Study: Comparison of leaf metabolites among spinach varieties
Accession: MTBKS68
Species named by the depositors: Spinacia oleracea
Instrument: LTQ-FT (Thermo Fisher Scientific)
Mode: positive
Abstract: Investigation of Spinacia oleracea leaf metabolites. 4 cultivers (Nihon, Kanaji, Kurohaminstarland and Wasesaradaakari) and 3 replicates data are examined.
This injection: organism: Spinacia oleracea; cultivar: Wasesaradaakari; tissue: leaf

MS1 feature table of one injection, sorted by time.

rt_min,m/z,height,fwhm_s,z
20.06,401.613,1.4e5,10,-
20.06,401.605,9.8e4,10,-
20.10,749.169,5.2e4,7,-
20.13,657.166,3.3e6,11,1
20.13,328.584,1.0e5,9,-
20.18,657.144,2.9e5,11,1
20.18,676.140,9.9e4,9,-
20.18,658.181,6.3e4,13,-
20.21,380.032,6.2e4,24,-
20.24,593.244,2.0e5,8,1
20.24,610.270,1.0e5,8,1
20.28,685.161,4.6e4,8,-
20.31,1009.283,4.1e5,10,1
20.40,607.202,1.8e5,14,1
20.40,642.239,8.0e4,16,1
20.40,467.158,5.7e4,12,-
20.44,751.245,1.8e5,10,1
20.44,445.134,7.3e4,12,-
20.47,511.327,7.3e4,8,-
20.51,651.249,1.4e5,12,1
20.51,668.276,1.1e5,14,1
20.51,633.239,9.9e4,14,1
20.66,681.260,2.5e5,14,1
20.66,698.287,2.2e5,14,-
20.66,519.207,1.6e5,12,1
20.73,935.246,5.1e5,9,1
20.77,974.427,1.0e5,10,2
20.77,974.677,7.1e4,10,-
20.89,965.257,3.9e5,12,1
20.89,666.260,7.5e4,12,1
20.93,965.204,4.6e4,9,1
20.97,501.160,4.7e4,9,-
21.00,633.239,1.7e5,12,1
21.00,668.276,7.2e4,10,-
21.04,935.246,8.7e5,10,1
21.09,451.217,2.0e5,9,1
21.09,468.244,1.7e5,9,-
21.09,627.155,1.0e5,9,-
21.20,641.171,7.8e4,8,-
21.20,1110.429,6.1e4,11,-
21.20,1110.572,5.7e4,14,-
21.23,378.035,2.2e5,65,1
21.23,966.238,8.6e4,13,-
21.23,1110.285,5.7e4,11,-
21.27,965.257,1.8e6,9,1
21.27,965.206,2.6e5,9,1
21.27,837.246,2.3e5,11,1
21.27,235.180,1.6e5,51,-
21.27,966.287,7.0e4,9,-
21.27,872.283,6.0e4,9,1
21.32,994.941,7.4e4,7,-
21.32,295.092,4.9e4,9,-
21.35,671.182,5.8e6,10,1
21.35,335.592,1.7e5,10,2
21.35,690.156,8.6e4,7,2
21.35,335.584,7.1e4,10,-
21.35,335.595,5.5e4,10,2
21.35,335.587,5.5e4,7,-
21.35,335.598,5.5e4,10,2
21.38,671.195,4.1e5,10,-
21.38,671.206,1.4e5,10,1
21.38,1358.388,5.1e4,9,-
21.40,969.178,6.5e5,9,2
21.40,968.927,4.0e5,9,2
21.40,969.405,1.2e5,7,-
21.40,969.375,8.7e4,9,-
21.40,1136.972,7.2e4,7,-
21.40,983.689,5.2e4,9,2
21.43,1131.485,7.7e4,7,2
21.43,969.125,7.4e4,9,2
21.43,1131.235,6.1e4,7,2
21.43,295.092,5.9e4,12,-
21.46,649.234,6.0e5,10,1
21.46,666.261,3.2e5,10,1
21.46,473.202,6.1e4,10,-
21.49,958.677,2.7e5,10,-
21.49,958.426,2.3e5,9,2
21.49,959.177,1.5e5,9,-
21.49,958.176,1.0e5,9,-
21.49,1029.098,5.7e4,7,-
21.58,937.167,2.3e5,9,-
21.58,936.917,1.9e5,9,2
21.58,937.668,1.2e5,9,-
21.58,936.666,1.0e5,7,-
21.61,949.262,3.8e5,8,1
21.61,926.415,1.9e5,8,-
21.61,926.165,1.4e5,8,2
21.61,926.916,9.2e4,8,-
21.61,925.915,8.0e4,6,-
21.71,481.316,9.7e5,10,1
21.71,445.295,4.7e5,10,1
21.71,463.305,4.6e5,10,1
21.71,979.273,3.5e5,8,1
21.71,961.626,2.9e5,8,1
21.71,378.035,2.3e5,82,-
21.71,698.287,1.3e5,8,1
21.71,681.260,1.3e5,8,-
21.71,519.207,8.0e4,8,-
21.71,427.284,7.2e4,10,-
21.71,522.343,7.2e4,8,-
21.71,380.032,7.2e4,20,-
21.71,498.342,6.6e4,10,-
21.71,266.232,4.8e4,14,-
21.85,949.261,7.4e5,11,1
21.85,497.311,5.5e4,8,1
21.85,479.300,5.0e4,10,-
22.04,979.270,1.7e6,10,1
22.04,996.300,7.6e4,10,-
22.04,380.032,6.2e4,14,-
22.04,529.626,5.0e4,10,-
22.08,235.180,1.6e5,12,1
22.15,841.351,3.4e5,9,1
22.15,235.180,1.3e5,14,1
22.15,520.275,5.8e4,8,-
22.22,495.119,7.2e4,12,-
22.25,495.113,9.4e5,10,1
22.31,803.203,6.2e5,12,1
22.31,252.086,1.3e5,14,1
22.34,490.228,5.8e4,12,-
22.34,455.191,4.8e4,9,-
22.38,965.257,5.2e4,9,-
22.41,457.207,1.6e5,11,-
22.41,492.244,1.0e5,11,-
22.49,235.181,1.5e5,20,1
22.49,650.265,6.6e4,11,1
22.53,833.213,1.1e6,9,1
22.53,833.176,1.5e5,9,1
22.60,677.135,4.7e4,23,1
22.64,467.158,7.7e4,13,-
22.72,589.191,7.2e5,11,1
22.72,624.229,2.3e5,11,1
22.75,1281.575,1.0e5,8,1
22.79,380.032,6.4e4,11,-
22.82,979.272,1.5e5,9,1
22.82,1083.356,1.1e5,9,1
22.91,626.244,5.2e4,16,1
22.94,609.217,1.0e5,13,1
22.98,495.331,5.3e4,8,-
22.98,841.351,5.0e4,8,-
23.10,431.190,5.9e4,9,-
23.10,448.217,4.6e4,11,-
23.13,509.129,5.7e4,9,-
23.16,448.218,1.6e5,7,1
23.16,291.096,1.2e5,16,-
23.16,592.202,9.7e4,10,1
23.19,431.191,2.4e5,7,1
23.19,269.138,9.8e4,7,-
23.19,380.032,6.0e4,34,-
23.19,861.376,5.4e4,7,-
23.22,721.281,1.7e5,7,1
23.25,473.201,7.0e4,12,-
23.28,1251.563,1.7e5,10,1
23.28,490.228,6.6e4,12,-
23.28,1268.589,6.3e4,10,1
23.28,519.331,5.7e4,10,1
23.33,291.097,4.9e5,14,1
23.33,1119.521,1.0e5,11,1
23.33,581.188,7.6e4,12,1
23.33,695.363,6.3e4,10,1
23.36,308.124,7.7e4,14,-
23.39,817.219,5.9e5,10,1
23.39,817.182,7.5e4,8,1
23.58,866.705,4.8e4,6,-
23.62,847.229,1.7e6,8,1
23.62,378.035,2.1e5,93,-
23.62,380.032,6.4e4,46,-
23.62,609.217,5.6e4,20,-
23.65,509.129,2.6e5,11,1
23.69,817.219,2.4e5,11,1
23.72,509.092,1.2e5,11,-
23.72,693.276,6.2e4,11,1
23.77,788.276,4.7e4,9,1
23.80,592.202,1.0e5,12,1
23.87,865.140,7.2e4,21,2
23.95,1015.199,7.1e4,21,1
23.95,677.135,5.9e4,26,-
23.95,485.108,5.9e4,19,-
24.00,589.191,6.5e4,12,1
24.00,696.108,6.4e4,26,-
24.04,694.161,2.4e5,21,1
24.04,1032.225,1.4e5,21,1
24.04,715.081,6.4e4,28,1
24.04,655.150,5.1e4,9,-
24.04,947.345,4.7e4,31,1
24.15,847.229,1.4e5,10,1
24.27,597.238,6.0e4,9,-
24.36,378.035,2.3e5,40,1
24.39,266.232,4.7e4,9,-
24.47,1045.210,6.7e5,13,1
24.47,261.552,7.4e4,16,2
24.47,261.550,4.7e4,13,2
24.49,523.107,4.9e6,14,1
24.49,261.554,1.3e5,13,2
24.49,1045.151,5.2e4,11,-
24.52,523.122,1.3e5,14,1
24.58,679.297,6.2e5,8,1
24.76,376.039,2.0e5,16,-
24.91,679.322,9.3e4,10,1
24.91,379.639,8.4e4,10,2
24.91,679.251,5.9e4,9,1
24.94,679.297,3.8e6,10,1
24.94,698.272,1.3e5,9,2
24.94,339.649,1.2e5,10,2
24.94,1357.591,1.1e5,7,1
24.94,679.799,7.3e4,9,1
25.02,378.035,2.3e5,22,-
25.10,523.144,6.5e4,9,-
25.15,507.113,5.7e5,9,1
25.15,540.612,5.2e4,44,-
25.25,268.561,1.2e5,11,2
25.28,537.132,3.4e5,10,1
25.28,235.180,1.7e5,25,1
25.31,537.123,5.2e6,11,1
25.31,1073.241,8.7e5,11,1
25.31,376.038,2.9e5,51,-
25.31,268.562,1.7e5,10,2
25.31,268.558,5.8e4,11,-
25.31,556.097,5.8e4,13,2
25.31,268.566,5.7e4,10,2
25.31,268.565,5.6e4,11,2
25.34,537.110,5.9e5,11,1
25.34,378.035,2.2e5,89,-
25.34,537.138,2.1e5,11,1
25.34,538.114,1.2e5,13,-
25.34,380.032,6.6e4,24,1
25.44,677.281,2.4e5,9,1
25.51,380.032,7.4e4,14,-
25.51,266.232,4.9e4,53,-
25.64,380.032,6.4e4,14,-
25.71,376.038,2.7e5,9,-
25.85,731.632,5.2e4,49,-
25.91,376.038,2.6e5,27,1
25.91,765.297,1.8e5,9,1
25.91,380.032,6.7e4,9,-
26.01,731.465,5.2e4,43,-
26.12,609.144,6.3e4,9,-
26.12,731.298,4.7e4,44,-
26.16,811.418,5.9e4,112,-
26.23,540.612,5.5e4,92,-
26.31,376.038,2.6e5,9,-
26.41,1265.578,1.7e5,12,1
26.45,224.185,5.2e4,10,-
26.57,807.345,1.2e5,9,-
26.57,380.032,7.3e4,42,-
26.76,1367.610,2.1e5,12,1
26.76,703.282,8.4e4,12,2
26.76,811.410,6.3e4,12,1
26.76,503.336,5.6e4,19,1
26.80,378.035,1.9e5,17,-
26.80,825.390,1.7e5,13,1
26.83,987.443,1.0e5,13,1
26.87,1235.569,1.4e5,11,1
26.87,679.368,9.7e4,19,-
26.87,839.370,4.8e4,14,1
26.92,1252.594,5.9e4,9,-
26.98,260.546,1.1e5,7,2
27.04,521.092,4.5e6,15,1
27.04,260.547,1.4e5,10,2
27.04,260.542,5.1e4,11,-
27.04,260.550,4.6e4,11,2
27.07,1041.179,5.2e5,15,1
27.07,376.038,3.0e5,124,1
27.07,706.544,7.2e4,19,-
27.07,380.032,6.0e4,37,-
27.07,706.362,4.7e4,8,-
27.23,957.469,5.0e4,16,1
27.26,706.635,5.0e4,41,-
27.37,1235.569,3.4e5,13,1
27.37,1252.595,7.9e4,13,1
27.37,503.336,6.5e4,13,1
27.37,811.410,6.2e4,13,1
27.47,380.032,6.5e4,11,-
27.54,679.368,1.5e5,11,1
27.59,1103.526,1.8e5,11,1
27.59,1120.553,1.3e5,11,1
27.59,825.427,5.9e4,11,1
27.69,235.181,1.1e5,15,-
27.72,380.032,7.1e4,13,-
27.76,378.035,2.1e5,17,-
27.76,532.704,5.3e4,11,-
27.81,823.375,5.0e5,13,1
27.81,1002.455,1.4e5,13,1
27.81,985.428,1.1e5,11,1
27.81,823.336,6.7e4,13,1
27.87,505.097,7.3e5,10,1
27.90,1039.199,9.8e4,7,1
27.96,535.108,2.7e6,13,1
27.96,1069.209,4.1e5,10,1
27.96,378.035,2.1e5,8,-
27.96,235.181,1.6e5,13,1
27.96,380.032,6.5e4,25,-
27.96,267.554,6.4e4,12,-
28.07,593.113,4.8e4,8,-
28.10,378.035,2.1e5,19,-
28.10,809.395,2.0e5,19,1
28.10,988.475,1.5e5,19,-
28.16,971.448,2.8e5,19,1
28.19,989.478,6.3e4,19,1
28.35,380.032,5.4e4,32,-
28.54,1409.618,2.0e5,12,1
28.54,724.287,7.1e4,15,2
28.54,1426.646,6.9e4,15,1
28.54,1277.576,6.5e4,10,1
28.66,376.038,2.6e5,18,1
28.66,1307.588,1.3e5,10,-
28.78,1076.562,7.5e4,9,1
28.78,1277.577,5.6e4,11,1
28.93,380.032,6.5e4,43,-
29.00,807.379,8.3e4,16,1
29.00,607.129,5.8e4,10,1
29.03,969.432,5.5e4,16,1
29.07,376.038,2.7e5,58,-
29.07,986.459,7.5e4,16,1
29.28,347.076,9.2e4,9,-
29.31,669.144,1.2e5,9,1
29.35,971.448,6.1e4,17,1
29.40,809.395,1.2e5,17,-
29.40,988.474,8.4e4,17,1
29.57,663.302,1.9e5,8,1
29.64,699.155,7.6e5,10,1
29.77,378.035,2.1e5,31,1
29.86,1155.842,7.4e4,9,3
29.89,1277.577,2.2e5,12,1
29.93,1294.605,6.0e4,12,1
29.97,380.032,6.2e4,79,-
30.23,1145.536,9.2e4,10,1
30.23,1162.563,6.2e4,10,-
30.32,683.160,5.0e4,9,1
30.38,793.400,1.6e5,23,1
30.42,955.453,5.5e4,19,1
30.45,972.480,1.3e5,29,1
30.49,439.357,1.3e5,23,1
30.60,376.038,2.9e5,77,1
30.60,235.180,1.5e5,313,1
30.66,713.171,4.5e5,11,1
30.78,807.957,7.9e4,45,3
30.78,969.347,4.8e4,44,-
30.85,807.790,5.6e4,41,3
30.85,969.548,5.2e4,39,-
30.88,645.291,5.0e5,9,1
31.00,683.160,1.6e5,11,1
31.03,376.038,2.6e5,23,-
31.24,731.291,3.4e5,12,1
31.52,378.035,2.2e5,54,-
31.62,376.038,2.8e5,76,1
31.89,667.128,6.8e4,10,1
31.99,380.032,7.0e4,151,-
32.02,378.035,2.0e5,22,-
32.19,810.415,1.6e5,882,-
32.22,378.035,2.0e5,59,1
32.25,697.139,6.3e5,11,1
32.49,992.754,6.1e4,53,-
32.52,376.038,2.6e5,59,-
32.52,993.155,8.0e4,51,-
32.56,992.954,9.1e4,41,1
32.56,993.556,4.7e4,43,-
32.59,993.355,5.7e4,51,-
33.01,316.284,1.1e5,8,1
33.01,697.139,5.8e4,12,1
33.31,230.247,7.0e4,6,1
33.37,711.154,2.6e5,11,1
33.75,681.144,2.8e5,11,1
33.75,378.035,2.0e5,56,1
34.21,376.038,2.7e5,93,1
34.21,235.180,1.7e5,102,1
34.21,811.418,6.1e4,860,-
34.21,1118.721,4.7e4,259,-
34.28,1004.322,4.7e4,54,-
34.58,378.035,1.8e5,10,-
34.97,378.035,1.9e5,23,-
35.01,376.038,2.5e5,8,-
35.16,376.038,2.5e5,29,1
35.29,378.035,2.0e5,8,-
35.49,378.035,1.9e5,16,-
35.66,809.395,1.5e5,19,-
35.69,823.375,9.5e4,21,1
35.69,826.422,8.1e4,21,1
35.69,840.401,6.5e4,21,1
35.83,380.032,7.2e4,209,-
35.87,810.916,1.4e5,868,-
36.00,376.038,2.9e5,43,-
36.00,677.374,2.5e5,10,1
36.00,694.400,2.3e5,10,1
36.00,378.035,2.2e5,53,-
36.04,1092.316,1.0e5,17,1
36.04,1092.065,8.3e4,15,2
36.04,1092.817,6.5e4,15,-
36.24,266.232,1.4e5,20,1
36.24,249.206,5.7e4,20,-
36.33,387.180,1.4e5,11,1
36.33,404.206,1.1e5,11,1
36.33,762.210,4.8e4,12,1
36.53,126.542,6.8e4,10,-
36.56,253.082,3.6e5,7,1
36.56,235.181,1.2e5,13,-
36.59,505.164,8.7e5,10,1
36.59,253.088,1.2e5,16,-
36.59,126.543,1.1e5,7,-
36.59,126.544,5.0e4,8,-
36.61,253.086,4.6e6,11,1
